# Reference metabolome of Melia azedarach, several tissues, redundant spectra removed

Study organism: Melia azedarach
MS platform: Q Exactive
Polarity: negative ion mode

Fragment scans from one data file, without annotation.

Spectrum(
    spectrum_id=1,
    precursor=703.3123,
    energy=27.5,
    peaks=[(59.0138, 1000), (121.0296, 74), (99.0452, 30), (61.9883, 27)]
)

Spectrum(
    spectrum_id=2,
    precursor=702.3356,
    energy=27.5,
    peaks=[(61.9883, 1000), (121.0296, 25)]
)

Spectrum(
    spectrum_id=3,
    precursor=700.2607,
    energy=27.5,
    peaks=[(61.9883, 1000), (59.0138, 22), (99.0452, 21)]
)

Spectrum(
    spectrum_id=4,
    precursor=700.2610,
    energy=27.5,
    peaks=[(61.9883, 1000), (96.9601, 33)]
)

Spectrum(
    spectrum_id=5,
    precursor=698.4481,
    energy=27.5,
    peaks=[(61.9883, 1000)]
)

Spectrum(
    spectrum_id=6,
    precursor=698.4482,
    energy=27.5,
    peaks=[(61.9883, 1000)]
)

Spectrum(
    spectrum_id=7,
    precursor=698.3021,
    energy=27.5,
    peaks=[(59.0138, 1000), (61.9883, 314), (121.0295, 54), (591.3168, 49), (621.3278, 34), (639.3382, 33), (549.3066, 26), (171.1026, 23)]
)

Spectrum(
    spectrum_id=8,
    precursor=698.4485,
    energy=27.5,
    peaks=[(61.9883, 1000)]
)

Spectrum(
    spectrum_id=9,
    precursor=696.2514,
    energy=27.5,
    peaks=[(61.9883, 1000), (59.0138, 22)]
)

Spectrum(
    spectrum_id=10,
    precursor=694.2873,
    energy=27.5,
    peaks=[(61.9883, 1000)]
)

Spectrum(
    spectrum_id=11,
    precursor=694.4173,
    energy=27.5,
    peaks=[(61.9883, 1000)]
)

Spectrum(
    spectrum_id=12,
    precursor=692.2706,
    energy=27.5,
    peaks=[(61.9883, 1000)]
)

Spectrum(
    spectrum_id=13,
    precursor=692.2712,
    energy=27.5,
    peaks=[(61.9883, 1000), (59.0137, 25)]
)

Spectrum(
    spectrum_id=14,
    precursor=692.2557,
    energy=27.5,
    peaks=[(61.9883, 1000), (59.0138, 85), (629.2960, 63), (121.0296, 45), (147.0450, 38), (99.0452, 32), (660.2926, 20)]
)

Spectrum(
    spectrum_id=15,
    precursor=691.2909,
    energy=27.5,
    peaks=[(147.0452, 1000), (691.2889, 572), (59.0138, 391), (121.0296, 386), (61.9883, 371), (78.9590, 156), (152.9959, 99), (659.3542, 75), (209.1179, 53), (148.0479, 38), (295.2269, 32), (431.2167, 29), (277.2165, 26), (211.1339, 22)]
)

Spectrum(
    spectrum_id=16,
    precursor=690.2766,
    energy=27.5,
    peaks=[(61.9883, 1000), (59.0138, 92), (627.2811, 84), (88.9881, 59), (147.0453, 32), (99.0451, 25), (427.2100, 23)]
)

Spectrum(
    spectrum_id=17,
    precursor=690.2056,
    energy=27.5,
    peaks=[(627.2094, 1000), (61.9883, 449), (551.1936, 321), (628.2119, 236), (495.1674, 118), (552.1965, 84), (481.1487, 58), (630.2115, 45), (88.9880, 44), (595.1826, 32), (572.1542, 31), (496.1700, 28), (540.1693, 28), (536.1699, 26), (586.1730, 26), (452.1520, 21), (554.1940, 20)]
)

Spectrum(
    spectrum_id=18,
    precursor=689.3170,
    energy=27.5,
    peaks=[(59.0138, 1000), (597.2700, 85), (209.1182, 52), (587.2863, 48), (555.2596, 47), (99.0453, 28), (225.1138, 20)]
)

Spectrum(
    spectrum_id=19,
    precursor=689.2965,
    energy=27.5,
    peaks=[(59.0138, 1000), (61.9883, 81), (587.2657, 30)]
)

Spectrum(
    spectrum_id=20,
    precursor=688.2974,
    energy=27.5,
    peaks=[(61.9883, 1000), (628.2122, 45)]
)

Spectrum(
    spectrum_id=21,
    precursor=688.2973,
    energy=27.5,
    peaks=[(61.9883, 1000), (59.0138, 20)]
)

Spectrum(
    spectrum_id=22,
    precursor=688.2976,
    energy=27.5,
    peaks=[(61.9883, 1000), (59.0138, 41), (147.0452, 35)]
)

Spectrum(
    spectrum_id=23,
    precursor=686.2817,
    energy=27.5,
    peaks=[(61.9883, 1000)]
)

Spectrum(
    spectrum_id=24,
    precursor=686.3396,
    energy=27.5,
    peaks=[(61.9883, 1000), (59.0139, 28), (147.0453, 26)]
)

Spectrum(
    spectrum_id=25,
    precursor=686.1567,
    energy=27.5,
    peaks=[(61.9883, 1000), (623.1613, 613), (300.0274, 491), (315.0510, 304), (271.0247, 192), (299.0197, 154), (624.1654, 84), (255.0297, 47), (283.1089, 44), (314.0429, 44), (59.0138, 43), (654.2306, 30), (301.0311, 27), (243.0301, 25), (96.9602, 23), (134.0614, 23), (291.1252, 23)]
)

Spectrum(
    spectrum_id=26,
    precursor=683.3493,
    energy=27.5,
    peaks=[(88.9881, 1000), (60.9931, 170), (489.3434, 147), (59.0138, 144), (61.9883, 56), (507.3537, 42), (549.3635, 30), (71.0138, 21), (121.0298, 20), (490.3475, 20)]
)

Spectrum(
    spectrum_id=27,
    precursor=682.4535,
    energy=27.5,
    peaks=[(61.9883, 1000)]
)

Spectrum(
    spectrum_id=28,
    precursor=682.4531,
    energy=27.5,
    peaks=[(61.9883, 1000)]
)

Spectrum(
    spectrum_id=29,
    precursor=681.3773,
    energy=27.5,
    peaks=[(681.3760, 1000), (61.9884, 659), (277.2171, 526), (445.2340, 399), (167.0114, 172), (629.0638, 153), (189.1429, 126), (249.8291, 124), (78.9588, 123), (258.8509, 123), (77.0216, 122), (71.0138, 121)]
)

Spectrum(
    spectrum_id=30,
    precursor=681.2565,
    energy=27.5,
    peaks=[(681.2563, 1000), (649.2302, 703), (650.2361, 248), (503.1718, 117), (547.1620, 86), (61.9883, 76), (211.0884, 76), (563.1938, 63), (237.0672, 62), (171.1023, 51), (475.1780, 50), (59.0138, 47), (237.1030, 47), (489.1570, 38), (621.2305, 36), (651.2416, 33), (291.1977, 30), (535.2006, 25)]
)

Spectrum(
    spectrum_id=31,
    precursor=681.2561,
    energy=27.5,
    peaks=[(681.2560, 1000), (649.2301, 752), (650.2361, 273), (503.1726, 163), (547.1617, 118), (237.0668, 96), (211.0876, 87), (475.1790, 75), (563.1944, 45), (237.1030, 40), (621.2339, 37), (504.1785, 34), (269.0929, 31), (209.1071, 30), (461.1631, 29), (489.1539, 29), (548.1674, 29), (239.1189, 27)]
)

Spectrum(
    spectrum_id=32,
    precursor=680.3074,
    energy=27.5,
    peaks=[(61.9883, 1000)]
)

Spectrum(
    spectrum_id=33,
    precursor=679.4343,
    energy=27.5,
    peaks=[(61.9883, 1000), (78.9592, 330), (59.0138, 308), (209.0303, 291), (230.2361, 265), (600.8988, 254), (128.1284, 246)]
)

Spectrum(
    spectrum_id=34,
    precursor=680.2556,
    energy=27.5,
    peaks=[(61.9883, 1000)]
)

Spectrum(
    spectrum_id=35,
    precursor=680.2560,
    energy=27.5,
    peaks=[(61.9883, 1000), (99.0452, 47), (59.0138, 31), (598.3033, 24)]
)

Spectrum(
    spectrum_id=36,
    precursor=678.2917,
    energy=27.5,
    peaks=[(61.9883, 1000)]
)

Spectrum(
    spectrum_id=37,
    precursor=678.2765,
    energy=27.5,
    peaks=[(61.9883, 1000)]
)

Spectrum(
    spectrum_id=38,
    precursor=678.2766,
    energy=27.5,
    peaks=[(61.9883, 1000)]
)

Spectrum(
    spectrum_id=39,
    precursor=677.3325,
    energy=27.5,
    peaks=[(59.0138, 1000), (61.9883, 48), (147.0452, 22)]
)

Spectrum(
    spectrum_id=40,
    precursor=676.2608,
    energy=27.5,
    peaks=[(61.9883, 1000), (59.0138, 25)]
)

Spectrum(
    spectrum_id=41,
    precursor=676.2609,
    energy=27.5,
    peaks=[(61.9883, 1000), (613.2649, 211), (59.0138, 95), (473.2911, 42), (99.0452, 40), (614.2703, 33), (553.2454, 26)]
)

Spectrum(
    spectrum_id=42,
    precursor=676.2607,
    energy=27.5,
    peaks=[(61.9883, 1000)]
)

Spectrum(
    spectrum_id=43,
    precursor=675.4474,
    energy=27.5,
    peaks=[(675.4486, 1000), (309.2071, 909), (291.1965, 466), (247.2067, 427), (383.2441, 266), (78.9592, 110), (273.1862, 93), (209.1187, 67), (279.2318, 62), (310.2109, 61), (152.9961, 58), (57.0344, 44), (643.3643, 44), (59.0137, 39), (61.9883, 38), (83.0504, 31), (248.2101, 24), (265.2176, 24)]
)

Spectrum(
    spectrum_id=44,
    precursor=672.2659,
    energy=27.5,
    peaks=[(61.9883, 1000), (59.0138, 37)]
)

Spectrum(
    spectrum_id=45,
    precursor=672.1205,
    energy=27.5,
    peaks=[(609.1243, 1000), (300.0273, 943), (271.0246, 488), (301.0347, 463), (463.0880, 275), (255.0299, 239), (61.9883, 206), (151.0036, 144), (610.1282, 110), (243.0299, 81), (178.9984, 58), (272.0299, 40), (107.0136, 37), (59.0138, 35), (227.0352, 30), (302.0383, 23), (163.0036, 22), (254.0217, 20)]
)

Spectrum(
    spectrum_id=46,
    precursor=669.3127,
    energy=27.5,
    peaks=[(157.1022, 1000), (189.0920, 810), (281.1028, 480), (237.1133, 65), (60.9930, 60), (158.1055, 54), (159.0815, 49), (171.0813, 44), (161.0972, 38), (190.0953, 38), (219.1025, 35), (93.0346, 32), (201.0921, 31), (282.1065, 31), (145.0659, 22)]
)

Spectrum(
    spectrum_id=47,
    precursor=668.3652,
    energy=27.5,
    peaks=[(61.9883, 1000), (99.0452, 43), (59.0138, 37), (85.0295, 36), (508.3255, 29)]
)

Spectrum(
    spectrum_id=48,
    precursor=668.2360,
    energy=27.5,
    peaks=[(61.9883, 1000), (171.1028, 28)]
)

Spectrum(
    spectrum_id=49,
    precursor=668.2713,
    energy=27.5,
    peaks=[(61.9883, 1000)]
)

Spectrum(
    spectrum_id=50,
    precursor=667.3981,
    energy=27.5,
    peaks=[(61.9881, 1000), (59.0138, 504), (508.0901, 483), (255.2312, 480), (355.6530, 444), (323.7140, 424), (78.9587, 388), (66.0656, 357)]
)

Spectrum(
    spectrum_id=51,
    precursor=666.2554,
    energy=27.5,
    peaks=[(61.9883, 1000)]
)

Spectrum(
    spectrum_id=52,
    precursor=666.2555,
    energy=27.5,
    peaks=[(61.9883, 1000), (59.0138, 62)]
)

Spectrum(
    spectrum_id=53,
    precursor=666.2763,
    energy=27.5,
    peaks=[(59.0138, 1000), (61.9883, 38), (147.0452, 36), (606.2778, 32), (60.0171, 24), (517.2816, 22), (121.0296, 20)]
)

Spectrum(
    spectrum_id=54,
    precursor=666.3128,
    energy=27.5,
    peaks=[(61.9883, 1000), (59.0138, 44), (634.3167, 24)]
)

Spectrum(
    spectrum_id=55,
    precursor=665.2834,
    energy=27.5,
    peaks=[(289.1114, 1000), (96.9601, 746), (290.1148, 50), (79.9573, 44), (59.0138, 25)]
)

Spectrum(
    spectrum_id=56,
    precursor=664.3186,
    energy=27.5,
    peaks=[(61.9883, 1000)]
)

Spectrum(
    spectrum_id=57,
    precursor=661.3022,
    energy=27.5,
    peaks=[(59.0138, 1000), (147.0452, 382), (587.2654, 142), (78.9189, 124), (629.2716, 24), (439.2120, 23), (588.2660, 23), (61.9883, 22), (569.2539, 21)]
)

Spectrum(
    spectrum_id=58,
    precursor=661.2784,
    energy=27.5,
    peaks=[(147.0452, 1000), (619.2914, 414), (59.0138, 286), (629.2759, 232), (61.9883, 213), (587.2648, 120), (620.2960, 61), (148.0485, 53), (145.0655, 46), (543.2727, 44), (123.0453, 42), (78.9591, 34), (227.1082, 33), (287.1093, 31), (457.2209, 30), (630.2783, 29), (121.0296, 26), (75.0088, 24)]
)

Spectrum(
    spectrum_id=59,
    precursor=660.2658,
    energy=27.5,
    peaks=[(61.9883, 1000), (99.0452, 24), (147.0451, 24)]
)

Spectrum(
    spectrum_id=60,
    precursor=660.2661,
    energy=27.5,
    peaks=[(61.9883, 1000), (121.0295, 28)]
)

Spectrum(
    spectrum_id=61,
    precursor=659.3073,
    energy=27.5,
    peaks=[(59.0138, 1000)]
)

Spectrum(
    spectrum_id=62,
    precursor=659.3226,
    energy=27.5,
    peaks=[(59.0138, 1000), (61.9883, 72), (78.9590, 32)]
)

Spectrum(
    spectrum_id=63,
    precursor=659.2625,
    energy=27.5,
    peaks=[(61.9883, 1000), (577.2670, 622), (78.9590, 369), (59.0136, 331), (80.9651, 326), (152.9959, 249), (225.0069, 118), (450.2909, 104), (535.5070, 100), (211.1313, 96), (139.9942, 95), (176.9939, 94), (295.2278, 91)]
)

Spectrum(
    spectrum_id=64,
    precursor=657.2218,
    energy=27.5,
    peaks=[(289.1115, 1000), (96.9601, 801), (290.1147, 61), (79.9572, 49)]
)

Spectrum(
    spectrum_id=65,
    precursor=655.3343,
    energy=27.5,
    peaks=[(59.0138, 1000), (141.0171, 537), (61.9883, 209), (211.1347, 22)]
)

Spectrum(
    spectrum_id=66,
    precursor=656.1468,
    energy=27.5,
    peaks=[(593.1509, 1000), (284.0325, 723), (255.0298, 467), (285.0400, 283), (61.9883, 263), (227.0348, 249), (594.1549, 119), (256.0356, 51), (229.0507, 34), (257.0460, 26), (151.0034, 24)]
)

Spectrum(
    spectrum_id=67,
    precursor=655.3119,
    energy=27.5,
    peaks=[(59.0138, 1000), (99.0452, 48), (581.2751, 45), (521.2545, 35), (613.3010, 29), (553.2804, 26)]
)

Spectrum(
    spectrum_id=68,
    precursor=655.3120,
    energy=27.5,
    peaks=[(59.0138, 1000), (553.2808, 99), (521.2546, 79), (563.2645, 42), (61.9883, 41), (99.0452, 39), (539.2641, 35), (227.1079, 31)]
)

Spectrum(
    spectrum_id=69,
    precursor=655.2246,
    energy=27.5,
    peaks=[(307.1034, 1000), (655.2172, 953), (103.0401, 754), (59.0138, 753), (85.0295, 645), (71.0138, 443), (73.0295, 358), (101.0244, 356), (265.0929, 339), (151.0401, 319), (89.0244, 253), (136.0165, 233), (113.0245, 192), (165.0555, 136), (637.2144, 120), (150.0323, 111), (83.0139, 106), (57.0345, 103)]
)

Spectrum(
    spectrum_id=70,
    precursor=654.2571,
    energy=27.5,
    peaks=[(61.9883, 1000), (285.2075, 44), (223.2064, 42), (311.2231, 40), (78.9590, 30), (249.2230, 30), (267.1967, 27), (255.2336, 20)]
)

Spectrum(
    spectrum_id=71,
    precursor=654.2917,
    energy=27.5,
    peaks=[(61.9883, 1000)]
)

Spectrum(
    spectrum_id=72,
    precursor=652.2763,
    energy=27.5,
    peaks=[(61.9883, 1000)]
)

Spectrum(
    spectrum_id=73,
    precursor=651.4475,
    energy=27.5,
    peaks=[(651.4485, 1000), (223.2065, 527), (285.2071, 505), (309.2069, 403), (267.1964, 348), (247.2067, 248), (291.1967, 231), (359.2444, 126), (383.2440, 107), (273.1855, 49), (78.9591, 48), (286.2106, 37), (61.9883, 36), (255.2338, 35), (310.2097, 33), (57.0345, 27), (224.2097, 24), (268.1989, 24)]
)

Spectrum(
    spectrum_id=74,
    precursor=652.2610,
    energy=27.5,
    peaks=[(61.9883, 1000), (59.0138, 28)]
)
